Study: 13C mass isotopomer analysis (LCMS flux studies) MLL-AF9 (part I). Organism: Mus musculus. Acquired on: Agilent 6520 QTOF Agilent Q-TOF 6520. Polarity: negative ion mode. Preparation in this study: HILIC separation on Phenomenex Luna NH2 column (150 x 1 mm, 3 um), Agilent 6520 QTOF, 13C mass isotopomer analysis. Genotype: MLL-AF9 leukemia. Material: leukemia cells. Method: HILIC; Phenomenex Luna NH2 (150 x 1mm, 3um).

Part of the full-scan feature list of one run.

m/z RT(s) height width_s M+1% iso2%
415.304 112 1.9e4 17 30 -
413.274 112 7.2e3 16 - -
407.256 113 2.3e4 17 - -
165.040 113 7.3e3 22 20 -
465.164 113 7.1e3 13 - -
205.158 113 6.9e3 15 21 -
283.263 114 2.1e5 18 19 -
700.528 114 5.5e4 15 45 -
742.538 114 4.1e4 14 48 17
750.544 115 6.8e4 14 49 15
728.558 115 1.5e4 16 48 21
726.543 115 1.1e4 14 53 -
768.552 116 7.7e3 15 49 -
776.561 116 5.8e3 14 48 -
59.014 117 6.4e5 21 2 1
564.342 117 1.0e4 14 45 13
715.608 117 8.9e3 21 55 -
417.320 118 4.6e6 21 25 4
445.352 120 5.2e4 12 29 7
846.639 120 1.6e4 19 67 41
625.504 120 9.2e3 9 - -
551.342 120 9.0e3 12 50 27
599.522 120 6.7e3 15 47 -
675.521 120 6.4e3 11 - -
849.657 120 6.3e3 22 55 45
680.570 121 3.6e4 17 - -
611.360 121 1.7e4 16 55 31
703.555 121 1.1e4 10 - -
702.575 121 8.8e3 6 - -
223.027 121 7.2e3 25 - -
796.563 121 6.9e3 19 52 44
403.305 122 4.3e4 29 - -
603.486 122 3.0e4 7 - -
822.583 122 1.7e4 17 54 48
844.638 122 1.4e4 27 61 -
605.491 122 1.0e4 8 - -
706.630 122 1.0e4 15 49 -
708.644 122 7.9e3 15 53 59
652.518 122 6.8e3 4 - -
365.245 123 1.5e5 30 21 36
602.524 123 3.9e4 13 - -
818.625 123 2.8e4 27 49 51
601.461 123 2.5e4 9 - -
604.511 123 1.9e4 8 - -
654.542 123 1.0e4 8 - -
633.507 123 8.1e3 9 - -
641.570 123 7.2e3 23 - -
687.403 123 6.5e3 9 47 56
379.262 123 6.3e3 26 28 -
491.344 124 1.9e4 9 38 22
842.640 124 8.8e3 9 70 -
629.488 125 7.3e4 12 - -
631.500 125 3.7e4 12 - -
404.309 125 1.3e4 28 - -
867.184 125 7.6e3 11 79 98
393.276 126 4.6e6 17 23 35
409.273 126 1.0e4 10 - -
527.316 127 1.7e4 13 42 52
402.313 127 8.0e3 17 - -
424.308 127 8.0e3 17 - -
653.492 129 2.2e4 9 - -
996.011 129 1.8e4 11 22 -
587.320 129 1.7e4 15 50 56
663.537 129 1.4e4 17 - -
654.507 129 1.0e4 8 - -
733.574 129 1.0e4 19 47 49
119.035 129 6.2e3 21 - -
689.582 130 1.0e4 8 - -
664.576 130 7.9e3 17 - -
737.339 130 6.3e3 19 61 -
421.308 131 8.8e4 17 26 36
683.589 131 5.9e4 21 - -
956.974 131 6.2e3 20 - -
473.383 132 1.7e4 15 32 9
690.608 133 8.6e3 18 - -
449.339 134 1.1e5 10 26 37
682.589 134 1.1e5 20 53 -
677.546 134 7.5e4 17 53 60
655.505 134 5.8e4 13 - -
435.323 134 5.9e3 14 - -
712.631 134 5.8e3 21 - -
684.599 135 1.1e5 20 45 -
677.551 135 7.7e4 15 52 58
656.568 135 6.3e4 16 - -
686.606 135 4.9e4 20 45 34
658.575 135 4.1e4 17 - -
657.543 135 3.4e4 15 - -
441.131 136 2.9e5 7 31 43
659.541 136 1.1e5 16 44 42
668.609 136 5.5e4 17 48 71
233.154 136 3.5e4 4 16 -
955.972 136 2.9e4 20 - -
635.207 136 2.4e4 9 48 56
642.592 136 2.2e4 15 45 38
662.551 136 1.8e4 16 - -
635.482 136 1.2e4 8 44 45
515.150 136 1.1e4 8 41 56
395.093 136 1.1e4 6 - -
957.969 136 9.6e3 20 - -
666.601 136 9.5e3 16 - -
710.618 136 6.3e3 10 - -
705.551 136 6.1e3 18 - -
467.312 137 2.5e4 35 24 36
321.074 137 2.3e4 8 24 42
599.231 137 1.3e4 9 46 22
479.172 137 6.5e3 9 45 24
405.154 138 7.7e4 7 32 13
519.107 138 4.7e4 5 37 48
425.303 138 2.1e4 13 24 46
285.097 138 2.0e4 8 22 11
501.097 138 1.5e4 5 39 49
465.296 138 1.3e4 7 - -
525.140 138 1.1e4 5 38 -
453.331 138 8.4e3 11 33 35
579.075 138 7.2e3 6 - -
359.116 138 6.2e3 13 38 -
528.287 139 2.8e4 6 30 -
557.321 139 2.7e4 6 - -
271.099 139 2.0e4 6 18 -
506.323 139 1.8e4 6 29 -
325.032 139 1.0e4 6 26 -
271.152 139 9.0e3 5 - -
706.628 139 7.6e3 3 - -
478.293 139 6.2e3 7 - -
504.278 139 6.2e3 6 - -
530.300 140 3.2e5 6 26 38
554.343 140 2.0e5 4 - -
480.307 140 7.5e4 6 26 8
566.379 140 1.9e4 6 33 -
255.231 140 1.6e4 7 18 -
552.329 140 1.5e4 5 27 -
502.269 140 1.4e4 7 - -
235.179 140 1.3e4 5 - -
1053.662 140 1.2e4 5 56 54
1025.633 140 1.1e4 5 50 60
526.314 140 9.0e3 5 - -
492.344 140 8.9e3 7 33 -
564.349 140 7.0e3 5 36 -
1051.648 140 6.1e3 5 58 -
391.286 140 6.0e3 5 - -
558.330 141 2.0e5 8 28 37
582.374 141 1.1e5 6 31 13
540.363 141 5.3e4 5 32 -
508.338 141 4.0e4 7 26 11
542.338 141 3.3e4 7 32 -
581.360 141 1.5e4 5 - -
1039.677 141 6.1e3 5 - -
134.046 141 6.1e3 7 - -
516.320 142 9.6e4 7 28 38
466.327 142 2.5e4 6 - -
388.153 142 1.2e4 7 27 -
332.057 143 1.8e4 7 - -
334.056 143 7.3e3 7 - -
782.510 144 8.5e3 13 47 51
546.348 144 6.4e3 5 37 -
277.059 145 9.1e3 9 21 29
743.541 145 6.1e3 23 - -
818.622 146 1.2e4 38 55 -
808.531 146 6.0e3 23 51 -
844.628 147 8.1e3 38 - -
742.537 148 1.2e4 27 - -
842.627 148 1.1e4 41 - -
820.617 149 6.3e3 22 55 -
750.543 151 3.0e4 35 49 17
700.527 151 2.4e4 32 51 -
248.972 152 3.9e4 47 - -
770.477 152 9.6e3 14 42 50
421.307 153 2.6e4 14 27 34
421.225 153 2.3e4 6 20 -
843.628 153 6.4e3 39 - -
445.352 155 8.6e3 16 33 11
307.194 155 7.2e3 7 17 -
321.209 155 6.4e3 7 22 -
337.205 156 6.6e3 7 - -
293.178 158 3.4e4 7 14 7
810.538 158 8.7e3 27 - -
865.502 159 7.0e4 7 55 24
309.173 160 7.7e3 6 14 -
279.163 160 6.6e3 8 - -
353.202 160 6.0e3 8 17 -
465.303 161 3.3e4 7 31 12
339.199 163 4.6e4 8 23 8
429.079 163 2.2e4 7 30 11
868.519 163 6.8e3 13 - -
265.147 164 6.3e4 7 14 6
841.503 164 1.4e4 9 51 -
791.487 166 6.1e4 9 49 -
524.277 166 7.3e3 10 33 -
325.183 167 7.9e4 8 19 6
843.518 167 1.6e4 11 57 -
817.502 168 6.0e4 10 53 -
500.277 168 3.1e4 9 30 16
729.473 169 1.0e4 9 47 -
736.471 169 8.9e3 30 53 -
311.168 170 8.4e4 8 19 7
243.061 170 1.4e4 23 - -
460.282 170 7.0e3 9 27 -
462.298 171 6.9e4 10 25 -
767.487 171 1.0e4 11 - -
279.038 172 3.3e4 24 29 47
